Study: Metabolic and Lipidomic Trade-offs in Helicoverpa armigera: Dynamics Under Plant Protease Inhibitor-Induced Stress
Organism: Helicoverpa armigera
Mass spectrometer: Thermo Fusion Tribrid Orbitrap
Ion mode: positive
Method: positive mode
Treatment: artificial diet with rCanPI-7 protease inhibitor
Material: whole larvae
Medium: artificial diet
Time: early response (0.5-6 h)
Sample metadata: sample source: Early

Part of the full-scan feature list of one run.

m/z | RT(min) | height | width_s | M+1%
570.457 | 12.45 | 1.4e5 | 20 | -
243.210 | 12.45 | 1.0e5 | 14 | -
480.513 | 12.48 | 6.4e5 | 12 | 35
633.485 | 12.48 | 5.8e5 | 11 | 44
685.203 | 12.48 | 4.4e5 | 11 | 69
856.681 | 12.48 | 4.0e5 | 12 | 84
945.758 | 12.48 | 1.5e5 | 25 | -
532.472 | 12.51 | 9.1e5 | 25 | 41
684.202 | 12.51 | 4.8e5 | 12 | -
685.498 | 12.51 | 3.7e5 | 12 | 48
515.445 | 12.51 | 2.4e5 | 16 | -
923.773 | 12.51 | 1.7e5 | 34 | -
517.445 | 12.51 | 1.5e5 | 9 | -
406.328 | 12.51 | 8.9e4 | 20 | -
874.714 | 12.51 | 8.0e4 | 14 | -
659.500 | 12.54 | 7.3e5 | 16 | 61
826.633 | 12.54 | 3.3e5 | 36 | 58
797.624 | 12.54 | 2.3e5 | 27 | -
538.539 | 12.54 | 1.2e5 | 18 | -
433.367 | 12.54 | 1.1e5 | 19 | -
926.743 | 12.57 | 1.1e6 | 20 | 63
638.603 | 12.57 | 4.5e5 | 12 | -
711.514 | 12.57 | 4.0e5 | 16 | 50
876.729 | 12.57 | 2.2e5 | 23 | -
445.367 | 12.57 | 1.0e5 | 20 | -
341.304 | 12.60 | 4.7e5 | 12 | -
669.543 | 12.60 | 4.6e5 | 14 | 44
524.539 | 12.60 | 2.6e5 | 11 | -
548.503 | 12.60 | 1.8e5 | 12 | -
582.582 | 12.63 | 9.2e5 | 12 | -
583.585 | 12.63 | 6.2e5 | 9 | -
668.618 | 12.63 | 5.1e5 | 11 | 38
803.626 | 12.63 | 3.8e5 | 20 | -
756.556 | 12.63 | 3.7e5 | 23 | -
800.555 | 12.63 | 2.8e5 | 16 | 60
802.675 | 12.63 | 2.7e5 | 7 | -
666.567 | 12.63 | 2.6e5 | 13 | 44
622.576 | 12.63 | 2.0e5 | 16 | -
1185.066 | 12.63 | 1.7e5 | 25 | -
735.599 | 12.63 | 1.5e5 | 14 | -
950.799 | 12.63 | 1.3e5 | 27 | -
829.654 | 12.63 | 1.2e5 | 30 | -
634.574 | 12.66 | 3.3e5 | 9 | 30
633.507 | 12.66 | 2.8e5 | 18 | -
810.090 | 12.66 | 1.7e5 | 18 | -
931.699 | 12.66 | 1.5e5 | 23 | -
913.748 | 12.66 | 1.4e5 | 16 | -
656.618 | 12.66 | 1.4e5 | 9 | -
874.748 | 12.66 | 1.3e5 | 23 | -
587.501 | 12.66 | 1.2e5 | 14 | -
876.764 | 12.66 | 8.7e4 | 29 | -
297.242 | 12.66 | 8.1e4 | 18 | -
730.539 | 12.66 | 8.0e4 | 16 | -
606.582 | 12.69 | 7.3e5 | 11 | -
197.156 | 12.69 | 3.1e5 | 20 | -
588.571 | 12.69 | 3.0e5 | 11 | -
802.568 | 12.69 | 2.5e5 | 14 | -
1021.794 | 12.69 | 1.5e5 | 13 | -
277.216 | 12.69 | 7.2e4 | 18 | -
789.576 | 12.72 | 1.0e6 | 16 | -
933.715 | 12.72 | 9.9e5 | 25 | 51
595.549 | 12.72 | 7.5e5 | 22 | -
832.653 | 12.72 | 7.5e5 | 14 | -
197.153 | 12.72 | 5.9e5 | 18 | -
568.529 | 12.72 | 5.3e5 | 22 | 37
822.597 | 12.72 | 5.1e5 | 39 | 71
740.639 | 12.72 | 3.0e5 | 16 | -
197.403 | 12.72 | 2.8e5 | 16 | -
812.104 | 12.72 | 2.7e5 | 11 | -
782.604 | 12.72 | 2.4e5 | 7 | 55
646.574 | 12.72 | 2.1e5 | 11 | 45
799.099 | 12.72 | 1.9e5 | 14 | -
752.640 | 12.72 | 1.8e5 | 29 | -
890.744 | 12.72 | 1.6e5 | 36 | -
798.092 | 12.72 | 1.6e5 | 14 | -
918.738 | 12.72 | 1.5e5 | 28 | -
307.263 | 12.72 | 1.4e5 | 13 | -
626.572 | 12.75 | 1.0e6 | 13 | 37
616.564 | 12.75 | 8.1e5 | 16 | 38
799.607 | 12.75 | 6.6e5 | 13 | 81
746.605 | 12.75 | 5.0e5 | 18 | 37
823.630 | 12.75 | 4.3e5 | 14 | 57
826.572 | 12.75 | 3.6e5 | 18 | 82
631.527 | 12.75 | 3.6e5 | 14 | 42
811.628 | 12.75 | 2.5e5 | 14 | -
868.557 | 12.75 | 1.8e5 | 16 | -
870.554 | 12.75 | 1.8e5 | 11 | -
807.570 | 12.75 | 1.6e5 | 38 | -
788.659 | 12.78 | 8.7e5 | 20 | -
794.604 | 12.78 | 5.3e5 | 15 | 64
263.237 | 12.78 | 2.4e5 | 20 | -
710.628 | 12.78 | 1.5e5 | 11 | -
804.656 | 12.78 | 1.4e5 | 13 | -
573.485 | 12.78 | 1.1e5 | 13 | -
1022.798 | 12.78 | 1.1e5 | 9 | -
762.645 | 12.81 | 8.9e5 | 13 | 14
874.786 | 12.81 | 2.1e5 | 9 | 83
804.551 | 12.81 | 1.9e5 | 43 | 55
767.658 | 12.81 | 1.9e5 | 15 | -
757.560 | 12.81 | 1.5e5 | 23 | -
898.785 | 12.81 | 1.3e5 | 11 | -
813.116 | 12.81 | 1.0e5 | 9 | -
891.749 | 12.81 | 9.6e4 | 23 | -
811.100 | 12.84 | 5.6e5 | 14 | -
849.607 | 12.84 | 3.8e5 | 11 | 50
796.108 | 12.84 | 3.1e5 | 13 | 96
833.658 | 12.84 | 2.9e5 | 16 | -
782.090 | 12.84 | 2.8e5 | 13 | -
659.522 | 12.84 | 2.7e5 | 9 | -
946.573 | 12.84 | 2.0e5 | 16 | 57
668.655 | 12.87 | 6.0e5 | 15 | 43
701.547 | 12.87 | 5.0e5 | 9 | 57
862.628 | 12.87 | 2.9e5 | 15 | -
599.501 | 12.87 | 2.6e5 | 24 | -
904.601 | 12.87 | 2.2e5 | 36 | -
466.498 | 12.87 | 2.0e5 | 11 | -
657.543 | 12.87 | 1.9e5 | 11 | -
648.590 | 12.87 | 1.4e5 | 13 | -
570.457 | 12.87 | 1.4e5 | 53 | -
682.634 | 12.90 | 1.2e6 | 11 | 38
626.608 | 12.90 | 9.4e5 | 13 | 43
652.587 | 12.90 | 7.4e5 | 18 | -
653.591 | 12.90 | 5.1e5 | 15 | -
768.629 | 12.90 | 4.8e5 | 9 | 44
660.590 | 12.90 | 3.7e5 | 11 | -
1188.033 | 12.90 | 3.3e5 | 7 | 75
721.594 | 12.90 | 2.9e5 | 13 | -
354.409 | 12.90 | 2.8e5 | 45 | 36
704.616 | 12.90 | 2.2e5 | 9 | -
852.728 | 12.90 | 1.7e5 | 13 | -
670.635 | 12.90 | 1.1e5 | 7 | -
917.594 | 12.90 | 8.7e4 | 9 | -
680.582 | 12.93 | 1.2e6 | 13 | 53
593.598 | 12.93 | 9.9e5 | 15 | 43
620.598 | 12.93 | 7.7e5 | 11 | 37
608.598 | 12.93 | 7.3e5 | 11 | 45
716.640 | 12.93 | 6.0e5 | 15 | 53
295.263 | 12.93 | 4.0e5 | 20 | 27
882.717 | 12.93 | 1.9e5 | 15 | -
567.534 | 12.93 | 1.4e5 | 9 | -
630.580 | 12.93 | 1.0e5 | 18 | -
902.744 | 12.96 | 1.2e6 | 18 | 54
687.515 | 12.96 | 7.9e5 | 17 | 46
602.587 | 12.96 | 7.6e5 | 11 | 37
341.305 | 12.96 | 7.0e5 | 9 | 25
313.273 | 12.96 | 5.4e5 | 11 | 19
908.734 | 12.96 | 5.3e5 | 11 | 43
597.545 | 12.96 | 5.2e5 | 9 | 53
907.700 | 12.96 | 2.8e5 | 24 | 63
642.567 | 12.96 | 2.5e5 | 17 | -
755.503 | 12.96 | 2.3e5 | 19 | -
590.587 | 12.96 | 1.7e5 | 9 | -
876.802 | 12.96 | 1.7e5 | 24 | -
925.689 | 12.96 | 1.1e5 | 17 | -
677.485 | 12.96 | 9.8e4 | 13 | -
971.779 | 12.96 | 9.3e4 | 9 | -
806.686 | 12.96 | 8.9e4 | 9 | -
203.657 | 12.96 | 8.0e4 | 9 | -
791.663 | 12.99 | 1.2e6 | 15 | 57
784.682 | 12.99 | 1.0e6 | 11 | 58
758.222 | 12.99 | 7.9e5 | 11 | 58
605.550 | 12.99 | 5.6e5 | 13 | 51
623.561 | 12.99 | 4.6e5 | 9 | -
877.728 | 12.99 | 4.6e5 | 13 | -
508.545 | 12.99 | 2.5e5 | 7 | 35
713.531 | 12.99 | 2.5e5 | 13 | -
997.794 | 12.99 | 1.7e5 | 17 | -
870.718 | 12.99 | 1.4e5 | 17 | -
980.768 | 12.99 | 1.2e5 | 11 | 97
722.599 | 12.99 | 1.1e5 | 15 | -
662.520 | 12.99 | 9.8e4 | 7 | -
540.447 | 12.99 | 7.5e4 | 11 | -
538.538 | 12.99 | 7.2e4 | 11 | -
832.702 | 13.02 | 3.9e5 | 23 | 66
915.773 | 13.02 | 3.0e5 | 9 | -
782.603 | 13.02 | 2.8e5 | 23 | 72
698.255 | 13.02 | 1.6e5 | 9 | -
706.598 | 13.02 | 1.3e5 | 11 | -
297.242 | 13.02 | 1.2e5 | 81 | -
668.583 | 13.05 | 1.9e5 | 13 | -
894.776 | 13.05 | 1.3e5 | 11 | -
631.566 | 13.05 | 1.1e5 | 9 | -
726.639 | 13.08 | 6.5e5 | 9 | 48
596.561 | 13.08 | 5.9e5 | 27 | 43
692.619 | 13.08 | 4.0e5 | 19 | -
957.787 | 13.08 | 2.2e5 | 38 | -
1023.810 | 13.08 | 2.1e5 | 9 | -
1030.656 | 13.08 | 1.9e5 | 11 | 59
905.605 | 13.08 | 1.3e5 | 26 | -
806.604 | 13.08 | 1.1e5 | 7 | -
664.624 | 13.08 | 8.9e4 | 9 | -
583.549 | 13.08 | 8.1e4 | 20 | -
671.558 | 13.12 | 1.0e6 | 13 | 47
610.613 | 13.12 | 6.9e5 | 15 | 36
783.636 | 13.12 | 4.3e5 | 21 | -
662.541 | 13.12 | 2.6e5 | 16 | -
684.650 | 13.12 | 2.5e5 | 12 | -
892.759 | 13.12 | 2.3e5 | 34 | 71
1056.672 | 13.12 | 2.3e5 | 17 | 69
662.606 | 13.12 | 2.2e5 | 19 | -
